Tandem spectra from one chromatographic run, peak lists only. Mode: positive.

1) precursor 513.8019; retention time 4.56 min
ProductMz & relative abundance \\
133.087 & 85 \\
144.074 & 47 \\
166.088 & 61 \\
177.112 & 100 \\
251.077 & 42 \\
491.249 & 46 \\

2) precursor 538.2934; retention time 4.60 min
ProductMz & relative abundance \\
133.090 & 5 \\
144.078 & 5 \\
166.088 & 8 \\
177.115 & 5 \\
188.099 & 9 \\
535.791 & 6 \\
536.285 & 9 \\
538.294 & 100 \\

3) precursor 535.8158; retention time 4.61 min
ProductMz & relative abundance \\
133.085 & 70 \\
144.079 & 100 \\
177.115 & 66 \\
233.071 & 36 \\

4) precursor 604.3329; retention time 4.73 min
ProductMz & relative abundance \\
133.087 & 5 \\
177.114 & 7 \\
601.835 & 6 \\
604.332 & 100 \\

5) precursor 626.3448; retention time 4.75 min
ProductMz & relative abundance \\
144.081 & 7 \\
166.091 & 8 \\
287.146 & 4 \\
623.331 & 4 \\
624.344 & 5 \\
626.350 & 100 \\

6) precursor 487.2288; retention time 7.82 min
ProductMz & relative abundance \\
133.087 & 5 \\
142.939 & 11 \\
195.071 & 5 \\
365.147 & 16 \\
368.277 & 6 \\
383.155 & 14 \\
384.161 & 8 \\
401.163 & 11 \\
407.282 & 7 \\
419.172 & 23 \\
437.188 & 8 \\
438.186 & 7 \\
487.228 & 100 \\

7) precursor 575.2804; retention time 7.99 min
ProductMz & relative abundance \\
455.332 & 7 \\
456.335 & 3 \\
495.322 & 4 \\
575.283 & 100 \\

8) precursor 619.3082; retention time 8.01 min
ProductMz & relative abundance \\
142.938 & 2 \\
239.087 & 1 \\
499.357 & 5 \\
500.359 & 2 \\
539.348 & 1 \\
619.308 & 100 \\

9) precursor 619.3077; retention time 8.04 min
ProductMz & relative abundance \\
142.938 & 1 \\
239.091 & 1 \\
283.109 & 1 \\
309.123 & 1 \\
499.359 & 8 \\
500.361 & 4 \\
539.349 & 2 \\
540.352 & 1 \\
619.309 & 100 \\

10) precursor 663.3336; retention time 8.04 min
ProductMz & relative abundance \\
543.382 & 7 \\
544.381 & 3 \\
562.404 & 1 \\
663.334 & 100 \\

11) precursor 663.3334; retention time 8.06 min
ProductMz & relative abundance \\
309.126 & 1 \\
543.385 & 6 \\
544.385 & 2 \\
545.387 & 1 \\
561.387 & 1 \\
563.400 & 1 \\
661.303 & 1 \\
661.386 & 1 \\
663.333 & 100 \\

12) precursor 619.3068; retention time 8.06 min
ProductMz & relative abundance \\
133.088 & 2 \\
499.355 & 9 \\
500.359 & 3 \\
619.306 & 100 \\

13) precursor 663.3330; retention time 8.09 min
ProductMz & relative abundance \\
133.086 & 1 \\
543.382 & 4 \\
544.392 & 2 \\
562.402 & 2 \\
563.399 & 1 \\
660.394 & 1 \\
661.404 & 2 \\
663.333 & 100 \\

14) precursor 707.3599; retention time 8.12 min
ProductMz & relative abundance \\
587.408 & 4 \\
605.416 & 2 \\
607.434 & 3 \\
704.425 & 2 \\
707.360 & 100 \\

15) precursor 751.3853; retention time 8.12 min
ProductMz & relative abundance \\
227.202 & 2 \\
631.446 & 4 \\
649.449 & 5 \\
650.446 & 4 \\
651.445 & 4 \\
748.458 & 2 \\
749.436 & 3 \\
751.385 & 100 \\

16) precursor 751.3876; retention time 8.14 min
ProductMz & relative abundance \\
631.434 & 4 \\
650.428 & 5 \\
651.455 & 4 \\
751.386 & 100 \\

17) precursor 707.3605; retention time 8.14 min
ProductMz & relative abundance \\
606.429 & 4 \\
607.428 & 6 \\
705.408 & 5 \\
707.360 & 100 \\

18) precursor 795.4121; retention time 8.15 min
ProductMz & relative abundance \\
694.466 & 9 \\
695.476 & 5 \\
795.413 & 100 \\

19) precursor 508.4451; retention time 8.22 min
ProductMz & relative abundance \\
162.992 & 5 \\
227.175 & 81 \\
228.181 & 17 \\
229.176 & 5 \\
282.279 & 36 \\
283.280 & 13 \\
415.175 & 5 \\
433.196 & 5 \\
508.446 & 100 \\

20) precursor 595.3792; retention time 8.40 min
ProductMz & relative abundance \\
509.277 & 3 \\
595.379 & 100 \\

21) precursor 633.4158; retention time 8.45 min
ProductMz & relative abundance \\
133.088 & 4 \\
247.205 & 3 \\
291.234 & 6 \\
633.418 & 100 \\

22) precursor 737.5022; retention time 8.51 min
ProductMz & relative abundance \\
737.500 & 100 \\

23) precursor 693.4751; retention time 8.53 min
ProductMz & relative abundance \\
133.089 & 1 \\
693.475 & 100 \\

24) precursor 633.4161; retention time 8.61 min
ProductMz & relative abundance \\
433.237 & 7 \\
434.247 & 5 \\
631.409 & 3 \\
633.416 & 100 \\

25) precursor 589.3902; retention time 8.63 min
ProductMz & relative abundance \\
389.213 & 13 \\
390.220 & 5 \\
589.390 & 100 \\

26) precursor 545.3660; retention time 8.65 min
ProductMz & relative abundance \\
155.075 & 2 \\
187.138 & 2 \\
345.189 & 22 \\
346.190 & 5 \\
545.368 & 100 \\

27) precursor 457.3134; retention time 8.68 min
ProductMz & relative abundance \\
215.087 & 1 \\
257.136 & 25 \\
258.140 & 3 \\
457.314 & 100 \\

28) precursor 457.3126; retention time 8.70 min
ProductMz & relative abundance \\
215.087 & 1 \\
257.137 & 33 \\
258.141 & 4 \\
457.312 & 100 \\

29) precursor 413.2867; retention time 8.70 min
ProductMz & relative abundance \\
213.110 & 18 \\
214.114 & 2 \\
283.262 & 3 \\
413.287 & 100 \\

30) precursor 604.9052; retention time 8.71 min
ProductMz & relative abundance \\
133.086 & 100 \\
144.078 & 69 \\
177.111 & 99 \\
188.108 & 52 \\
210.118 & 33 \\
333.191 & 40 \\
377.213 & 42 \\

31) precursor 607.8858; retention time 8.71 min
ProductMz & relative abundance \\
133.086 & 12 \\
177.113 & 11 \\
375.197 & 8 \\
605.424 & 31 \\
607.882 & 100 \\

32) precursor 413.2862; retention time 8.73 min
ProductMz & relative abundance \\
213.109 & 29 \\
214.111 & 6 \\
283.259 & 5 \\
297.274 & 4 \\
413.286 & 100 \\

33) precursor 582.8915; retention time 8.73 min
ProductMz & relative abundance \\
133.087 & 100 \\
134.087 & 21 \\
144.078 & 71 \\
166.091 & 45 \\
177.114 & 29 \\
199.097 & 30 \\
221.137 & 45 \\
289.160 & 33 \\
333.189 & 43 \\
377.216 & 39 \\
413.289 & 19 \\
421.248 & 27 \\

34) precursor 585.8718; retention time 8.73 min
ProductMz & relative abundance \\
133.088 & 4 \\
144.073 & 4 \\
166.092 & 5 \\
177.114 & 5 \\
188.100 & 4 \\
199.093 & 4 \\
289.161 & 6 \\
334.185 & 4 \\
377.215 & 6 \\
389.218 & 5 \\
585.869 & 100 \\

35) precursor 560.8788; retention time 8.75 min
ProductMz & relative abundance \\
133.087 & 98 \\
144.076 & 83 \\
155.098 & 23 \\
166.091 & 56 \\
177.113 & 100 \\
188.103 & 30 \\
221.140 & 28 \\
289.161 & 37 \\
333.188 & 81 \\
375.204 & 18 \\
376.202 & 22 \\
377.217 & 33 \\
457.322 & 18 \\

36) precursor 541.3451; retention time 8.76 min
ProductMz & relative abundance \\
133.088 & 6 \\
144.078 & 5 \\
166.090 & 2 \\
177.113 & 3 \\
188.100 & 2 \\
210.124 & 2 \\
221.137 & 2 \\
283.261 & 2 \\
289.157 & 2 \\
333.190 & 3 \\
375.189 & 2 \\
377.216 & 3 \\
399.274 & 2 \\
413.298 & 2 \\
427.203 & 2 \\
525.285 & 2 \\
538.336 & 3 \\
538.840 & 4 \\
539.342 & 2 \\
541.342 & 100 \\

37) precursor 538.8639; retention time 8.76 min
ProductMz & relative abundance \\
102.067 & 22 \\
124.081 & 17 \\
133.086 & 100 \\
144.076 & 64 \\
166.092 & 51 \\
177.113 & 84 \\
178.118 & 28 \\
221.137 & 25 \\
265.166 & 19 \\
289.163 & 36 \\
331.179 & 18 \\
333.186 & 26 \\
334.187 & 17 \\
347.171 & 19 \\
377.213 & 51 \\
378.212 & 21 \\
419.228 & 18 \\
421.240 & 20 \\
435.225 & 17 \\
463.234 & 20 \\
525.289 & 35 \\
526.275 & 16 \\
536.478 & 20 \\

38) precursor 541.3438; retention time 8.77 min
ProductMz & relative abundance \\
133.086 & 2 \\
134.091 & 2 \\
144.077 & 7 \\
166.091 & 3 \\
177.111 & 3 \\
188.103 & 2 \\
221.139 & 3 \\
283.266 & 3 \\
289.162 & 5 \\
331.171 & 2 \\
333.185 & 4 \\
334.192 & 2 \\
340.322 & 4 \\
375.197 & 2 \\
377.208 & 3 \\
421.234 & 3 \\
538.345 & 2 \\
538.840 & 3 \\
541.344 & 100 \\

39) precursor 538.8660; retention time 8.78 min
ProductMz & relative abundance \\
122.067 & 26 \\
133.086 & 100 \\
144.077 & 77 \\
166.090 & 31 \\
177.112 & 86 \\
188.104 & 30 \\
221.138 & 34 \\
283.258 & 24 \\
289.162 & 30 \\
333.184 & 86 \\
340.319 & 28 \\
376.197 & 21 \\
377.213 & 87 \\
378.207 & 32 \\
393.209 & 21 \\
419.229 & 24 \\
429.279 & 23 \\
536.474 & 24 \\

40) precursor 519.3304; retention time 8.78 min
ProductMz & relative abundance \\
133.086 & 5 \\
144.077 & 6 \\
162.992 & 2 \\
166.091 & 3 \\
177.112 & 7 \\
221.139 & 2 \\
289.163 & 4 \\
331.166 & 2 \\
333.184 & 4 \\
357.206 & 1 \\
359.208 & 2 \\
377.210 & 4 \\
419.220 & 2 \\
421.242 & 3 \\
435.203 & 1 \\
463.245 & 2 \\
481.281 & 2 \\
516.312 & 1 \\
516.814 & 3 \\
517.367 & 14 \\
519.330 & 100 \\

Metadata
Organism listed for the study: Homo sapiens
Acquired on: maXis
Material: child mattress dust
Health: no asthma
Title: Mattress Dust
